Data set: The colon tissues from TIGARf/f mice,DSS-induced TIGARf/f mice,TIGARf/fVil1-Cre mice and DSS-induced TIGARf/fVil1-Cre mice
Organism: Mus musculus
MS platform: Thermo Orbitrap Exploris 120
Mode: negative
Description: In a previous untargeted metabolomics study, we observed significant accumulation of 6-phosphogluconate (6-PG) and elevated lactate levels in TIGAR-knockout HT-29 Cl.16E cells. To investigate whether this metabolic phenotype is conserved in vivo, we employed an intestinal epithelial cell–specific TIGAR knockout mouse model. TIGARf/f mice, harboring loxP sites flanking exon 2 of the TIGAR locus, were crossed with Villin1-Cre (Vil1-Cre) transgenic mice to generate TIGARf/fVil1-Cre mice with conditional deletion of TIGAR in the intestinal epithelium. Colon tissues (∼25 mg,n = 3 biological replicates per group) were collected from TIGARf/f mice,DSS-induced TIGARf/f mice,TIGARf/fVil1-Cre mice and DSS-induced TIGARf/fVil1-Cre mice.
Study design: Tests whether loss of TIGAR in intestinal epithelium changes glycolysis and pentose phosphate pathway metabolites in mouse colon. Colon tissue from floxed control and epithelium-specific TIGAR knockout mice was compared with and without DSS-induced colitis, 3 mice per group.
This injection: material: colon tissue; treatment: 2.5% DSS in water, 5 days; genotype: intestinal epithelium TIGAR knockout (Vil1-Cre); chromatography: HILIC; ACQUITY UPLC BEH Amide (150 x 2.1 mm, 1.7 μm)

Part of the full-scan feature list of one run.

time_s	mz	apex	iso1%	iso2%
357	360.0709	1.8e5	11	-
358	85.0043	1.2e6	-	-
358	181.0289	7.1e5	7	4
359	495.1700	2.2e5	22	13
359	112.9881	2.3e5	-	-
359	172.9579	2.1e5	-	-
360	119.9470	1.9e5	-	-
360	85.0043	1.1e6	-	-
361	287.0522	1.9e5	-	-
361	111.0200	3.3e5	-	-
361	127.0013	5.8e5	-	-
361	498.3548	4.7e5	31	-
361	83.0251	2.7e5	-	-
361	470.3235	2.5e5	24	-
361	188.0829	2.1e5	-	-
361	128.0354	1.8e5	-	-
362	221.0307	1.4e6	-	-
362	89.0244	1.1e6	-	-
362	87.0088	7.4e5	-	-
362	235.9736	3.7e5	-	-
362	129.0193	1.7e5	-	-
362	836.9769	1.7e5	-	-
362	567.0064	1.4e6	-	-
362	485.0027	1.1e6	-	-
362	70.3375	1.0e6	-	-
362	402.9996	7.9e5	-	-
362	177.0405	1.7e5	-	-
362	410.9872	3.9e5	-	-
362	99.0065	2.8e5	-	-
362	658.0001	1.6e5	-	-
362	903.0054	1.4e6	15	-
363	492.9903	5.2e5	-	-
363	456.0164	4.3e5	-	-
363	568.0097	3.6e5	-	-
363	299.0062	3.3e5	-	-
363	822.0061	2.9e5	-	-
363	879.5455	8.5e5	-	-
363	574.9934	7.9e5	-	-
363	813.0152	7.2e5	-	-
363	79.5606	5.9e5	-	-
363	120.0316	4.2e5	-	-
363	280.9789	3.9e5	-	-
363	96.7573	3.3e5	-	-
363	88.5609	1.1e6	-	-
363	973.0281	9.9e5	-	-
363	97.6724	7.1e5	-	-
363	949.0212	5.5e5	-	-
363	865.0267	4.9e5	-	-
363	82.0036	4.2e5	-	-
363	288.0078	4.1e5	-	-
363	932.5283	4.0e5	-	-
363	76.2563	3.9e5	-	-
363	370.0106	3.6e5	-	-
363	891.5264	3.5e5	-	-
363	93.0207	2.9e5	-	-
363	88.6723	2.2e5	-	-
364	701.0221	1.5e6	-	-
364	1043.5514	1.4e6	108	-
364	70.4492	7.7e5	-	-
364	1014.0289	7.2e5	80	-
364	891.0255	6.8e5	-	-
364	783.0251	6.7e5	-	-
364	306.0380	5.0e5	-	-
364	106.7840	4.7e5	-	-
364	838.0431	4.7e5	-	-
364	627.0184	3.9e5	-	-
364	362.9809	3.9e5	-	-
364	463.0122	3.5e5	-	-
364	117.2584	2.6e5	-	-
364	137.7594	2.5e5	-	-
364	209.0043	1.1e6	-	-
364	127.9966	5.1e5	-	-
364	116.9725	4.5e5	-	-
364	731.0125	1.2e6	26	-
364	821.0022	1.1e6	-	-
364	738.9994	1.1e6	-	-
364	932.0265	7.6e5	-	-
364	973.5300	5.9e5	-	-
364	427.0186	5.0e5	-	-
364	636.0104	5.0e5	-	-
364	173.0567	4.7e5	-	-
364	895.0171	4.6e5	-	-
364	526.9876	4.1e5	-	-
364	242.0434	4.0e5	-	-
364	201.0711	3.4e5	-	-
364	444.9842	3.1e5	-	-
365	345.0152	5.5e5	-	-
365	850.0229	5.0e5	-	-
365	554.0071	7.0e5	-	-
365	509.0217	6.1e5	-	-
365	410.9871	3.4e5	-	-
365	196.9943	3.3e5	-	-
366	656.9965	9.9e5	21	-
366	944.0060	2.5e5	-	-
366	608.9907	2.5e5	-	-
366	111.0200	1.6e5	-	-
366	320.9972	3.2e5	-	-
366	545.0150	2.8e5	-	-
366	447.0341	1.8e5	-	-
366	141.0039	1.7e5	-	-
366	800.0146	1.6e5	-	-
367	201.0255	4.6e5	-	-
367	299.0061	3.7e5	-	-
367	280.9788	3.1e5	-	-
367	204.0527	1.9e5	-	-
367	225.9945	7.2e5	-	-
367	754.9740	1.7e5	-	-
367	495.3803	1.6e5	-	-
367	390.0002	7.9e5	-	-
367	307.9977	5.8e5	-	-
367	472.0036	5.2e5	12	-
367	235.9737	4.8e5	-	-
369	119.0170	1.1e6	-	-
369	85.0043	1.0e6	-	-
369	672.9708	1.6e5	-	-
369	498.3546	6.0e5	26	6
369	112.9856	3.6e5	-	-
369	83.0251	2.8e5	-	-
369	470.3234	3.5e5	27	-
369	442.2916	1.9e5	26	-
370	637.4419	4.1e5	67	-
370	204.0779	2.9e5	12	-
370	85.0044	1.0e6	-	-
370	134.0473	7.0e5	6	-
370	234.9758	1.6e5	-	-
371	156.9909	3.0e5	-	-
371	409.3108	8.3e5	33	7
371	524.3578	6.4e5	59	-
371	158.9391	2.1e5	-	-
374	85.0043	9.5e5	-	-
374	120.0316	3.5e5	-	-
374	116.9725	2.3e5	-	-
375	232.9247	1.6e5	-	-
375	127.0013	1.8e5	-	-
377	115.0037	1.9e5	-	-
377	119.9470	1.8e5	-	-
377	116.9725	1.8e5	-	-
377	85.0043	8.9e5	-	-
377	147.0412	1.7e5	-	-
377	396.2176	1.6e5	-	-
378	116.9725	1.7e5	-	-
379	93.0207	1.8e5	-	-
379	211.0013	2.1e5	-	-
380	597.3870	7.0e5	36	8
381	241.0119	4.8e5	8	-
381	119.9470	1.9e5	-	-
381	303.0326	4.8e5	7	-
381	325.0145	1.8e5	-	-
383	695.5076	2.5e5	39	10
383	334.0498	2.3e5	11	-
383	758.5032	1.8e5	48	-
383	170.0435	1.3e6	6	-
383	116.9286	3.7e5	-	-
383	416.0524	1.7e5	12	-
383	89.0244	7.6e5	-	-
383	115.0037	5.9e5	4	-
383	199.0700	3.6e5	-	-
383	194.9059	2.3e5	-	-
383	252.0465	1.7e5	-	-
384	130.0622	3.8e5	-	-
384	71.0139	3.3e5	-	-
384	315.0808	2.1e5	-	-
384	89.0437	6.7e5	-	-
384	112.9857	4.6e5	-	-
384	154.9474	3.2e5	-	-
384	172.9579	3.1e5	-	-
384	112.0517	2.4e5	-	-
384	196.0287	1.8e5	-	-
384	101.0244	1.8e5	-	-
384	207.0635	1.7e5	-	-
384	228.0514	3.7e5	10	12
384	150.0422	2.8e5	-	-
384	72.9931	2.1e5	-	-
384	398.1232	1.6e5	-	-
385	85.0044	9.3e5	-	-
385	135.0299	6.2e5	-	-
385	498.3547	2.1e5	27	-
385	432.2097	1.6e5	-	-
385	146.0823	1.1e6	8	-
385	241.0919	8.5e5	8	-
385	321.0828	8.4e5	14	-
385	220.1191	5.3e5	11	-
385	444.2186	2.1e5	-	-
385	87.0088	2.1e5	-	-
385	291.1675	9.2e5	13	10
385	469.3394	7.0e5	25	-
385	187.1089	3.3e5	-	-
385	128.0354	1.9e5	-	-
385	85.0044	7.9e5	-	-
385	105.0194	5.4e5	-	-
385	75.0088	4.7e5	-	-
385	459.2206	3.5e5	25	-
385	165.0405	2.7e5	-	-
385	422.2365	2.3e5	-	-
385	204.0779	2.3e5	-	-
385	553.3064	2.1e5	21	-
385	288.0514	1.8e5	-	-
385	815.4452	1.7e5	42	-
385	97.0282	1.6e5	-	-
386	89.0244	1.3e6	5	3
386	212.0653	1.3e6	7	-
386	299.0876	8.6e5	10	8
386	261.1317	8.1e5	8	-
386	392.2007	6.2e5	15	-
386	654.3401	5.8e5	22	-
386	523.2706	5.1e5	18	-
386	101.0244	4.5e5	-	-
386	545.2526	4.3e5	19	-
386	213.0171	4.3e5	-	-
386	163.0248	4.2e5	-	-
386	785.4096	3.6e5	33	-
386	72.9931	3.3e5	-	-
386	103.0037	2.6e5	-	-
386	265.1030	2.4e5	-	-
386	807.3914	1.8e5	35	-
386	195.0509	1.8e5	-	-
386	676.3220	3.1e5	30	-
386	414.1835	2.1e5	-	-
386	85.0043	1.1e6	-	-
386	112.0517	9.1e5	6	-
386	93.0207	2.1e5	-	-
387	436.1647	1.2e6	15	-
387	173.0180	5.8e5	-	-
387	452.1388	3.7e5	14	-
387	698.3039	2.3e5	23	-
387	197.0292	2.1e5	-	-
387	567.2353	1.9e5	-	-
387	589.2164	4.5e5	23	-
387	86.0329	3.6e5	10	-
387	605.1899	2.0e5	-	-
387	188.0208	1.9e5	-	-
387	365.1162	1.6e5	-	-
388	315.0808	2.2e5	-	-
389	115.0037	3.5e5	6	-
390	305.0231	3.4e5	-	-
390	93.0094	2.0e5	-	-
390	387.0256	1.9e5	11	-
390	119.9470	1.9e5	-	-
390	143.9915	4.5e5	-	-
391	241.0119	3.1e5	10	-
391	93.0206	1.8e5	-	-
391	223.0200	2.8e5	7	-
391	371.2182	1.6e5	20	-
393	173.0931	2.3e5	9	-
393	290.0882	3.3e5	12	-
393	112.9857	3.5e5	-	-
393	116.9286	2.9e5	-	-
394	203.0285	1.3e6	5	1
394	74.0248	1.1e6	-	-
394	116.0466	1.7e5	-	-
394	198.0496	1.6e5	-	-
394	259.0911	2.6e5	9	-
394	85.0043	7.8e5	-	-
394	200.0540	5.1e5	8	-
395	445.1308	1.9e5	15	-
395	83.0251	1.9e5	-	-
396	116.9286	2.7e5	-	-
396	127.0513	2.0e5	-	-
396	112.0517	3.1e5	-	-
397	93.0207	1.8e5	-	-
397	112.9857	3.4e5	-	-
400	119.9470	1.8e5	-	-
401	112.9857	3.6e5	-	-
402	398.1232	1.6e5	18	-
402	156.0278	4.8e5	5	-
402	194.9059	2.8e5	-	-
402	119.9470	2.0e5	-	-
402	232.0139	1.6e5	-	-
403	116.9286	3.5e5	-	-
403	102.0561	2.3e5	-	-
403	93.0207	1.8e5	-	-
403	75.0088	1.7e5	-	-
404	89.0244	5.8e5	-	-
404	112.9857	3.5e5	-	-
406	89.0244	5.8e5	-	-
406	161.0455	4.5e5	8	-
406	93.0207	1.6e5	-	-
407	116.9286	3.0e5	-	-
407	112.9857	3.3e5	-	-
407	121.0295	2.8e5	-	-
407	140.0466	2.3e5	-	-
408	165.0193	6.2e5	10	-
408	116.9286	2.8e5	-	-
409	228.0640	3.5e5	6	-
409	124.0074	2.2e5	-	-
410	546.2530	8.2e5	24	5
410	105.0193	3.5e5	-	-
410	210.0537	2.4e5	-	-
410	152.0023	2.1e5	-	-
410	120.0316	3.2e5	-	-
410	308.0988	2.9e5	-	-
410	231.0428	2.8e5	18	-
411	109.0407	6.7e5	-	-
411	158.0459	2.1e5	-	-
411	105.0194	6.2e5	-	-
411	73.0295	5.2e5	-	-
411	88.0404	4.5e5	-	-
411	185.0568	3.8e5	-	-
411	484.1676	2.6e5	-	-
411	195.0511	2.3e5	-	-
411	165.0406	1.7e5	-	-
411	103.0037	8.9e5	-	-
411	135.0299	5.7e5	-	-
411	163.0248	5.1e5	-	-
411	146.0595	3.9e5	-	-
411	75.0088	3.2e5	-	-
411	292.0724	3.0e5	-	-
411	224.0236	2.9e5	-	-
411	84.0455	2.7e5	-	-
411	114.0561	2.5e5	-	-
411	93.0207	2.4e5	-	-
412	109.0408	1.4e6	-	-
412	398.1193	1.3e6	14	-
412	319.0912	1.1e6	12	-
412	117.0193	8.8e5	-	-
412	74.0248	7.6e5	-	-
412	302.1010	7.5e5	-	-
412	164.0387	7.0e5	-	-
412	916.3698	6.9e5	30	15
412	118.0510	6.0e5	-	-
412	655.2226	5.6e5	23	-
412	152.9959	4.0e5	-	-
412	112.0517	3.4e5	-	-
412	101.0721	3.3e5	-	-
412	912.3250	3.1e5	42	-
412	171.0064	2.7e5	-	-
412	219.0511	2.5e5	-	-
412	243.0773	2.4e5	-	-
412	833.2968	2.3e5	-	-
412	78.9578	2.2e5	-	-
412	78.9593	2.1e5	-	-
412	998.3720	1.9e5	-	-
412	428.1087	1.9e5	-	-
412	671.1968	1.6e5	-	-
412	89.0244	9.3e5	-	-
412	257.0432	5.1e5	-	-
412	741.2705	3.4e5	37	-
412	168.0431	3.1e5	-	-
412	827.3183	1.9e5	39	-
412	202.0788	1.3e6	11	-
412	187.1088	4.8e5	8	-
412	203.0870	3.8e5	-	-
412	576.1941	2.0e5	-	-
412	125.0357	1.7e5	-	-
413	214.0486	1.0e6	-	-
413	85.0043	8.9e5	-	-
413	120.0316	3.7e5	-	-
413	227.0650	1.2e6	8	-
413	167.8776	2.1e5	-	-
413	85.0043	8.0e5	-	-
414	146.9660	7.2e5	-	-
414	329.0870	3.4e5	-	-
414	71.0139	2.3e5	-	-
414	169.8777	1.7e5	-	-
414	109.0408	7.1e5	-	-
414	116.0718	2.5e5	-	-
414	167.0437	2.0e5	-	-
414	203.0205	1.9e5	-	-
415	104.0353	7.3e5	-	-
415	112.0517	3.0e5	-	-
416	74.0249	7.1e5	-	-
416	285.0704	7.4e5	11	-
416	257.0279	5.6e5	11	-
416	307.0525	2.5e5	-	-
417	221.0044	1.8e5	-	-
417	272.0865	3.4e5	11	-
419	186.0385	2.4e5	-	-
419	127.0513	1.4e6	-	-
419	280.1039	3.4e5	-	-
419	116.9286	2.3e5	-	-
419	112.9857	4.3e5	-	-
419	71.0138	3.8e5	-	-
419	284.0989	3.5e5	-	-
419	620.3097	3.3e5	93	-
419	173.0933	2.8e5	-	-
419	249.0469	1.7e5	-	-
419	74.0248	1.2e6	-	-
419	159.0300	1.0e6	6	-
419	177.0405	9.4e5	8	25
419	89.0244	8.1e5	-	-
419	125.0245	7.4e5	-	-
419	163.0248	7.2e5	7	-
419	244.1304	7.1e5	-	-
419	164.0386	4.8e5	-	-
419	135.0300	4.6e5	-	-
419	97.0295	3.8e5	-	-
419	129.0194	3.5e5	-	-
419	325.1255	3.1e5	-	-
419	359.1188	3.1e5	-	-
419	367.1048	3.0e5	-	-
419	225.0617	2.6e5	-	-
419	83.0138	2.4e5	-	-
419	72.9931	2.3e5	-	-
419	226.1199	2.2e5	-	-
419	223.0201	2.0e5	-	-
419	113.0245	1.7e5	-	-
420	242.0518	7.4e5	8	-
420	85.0295	7.1e5	-	-
420	348.0865	2.8e5	-	-
420	115.0037	2.0e5	-	-
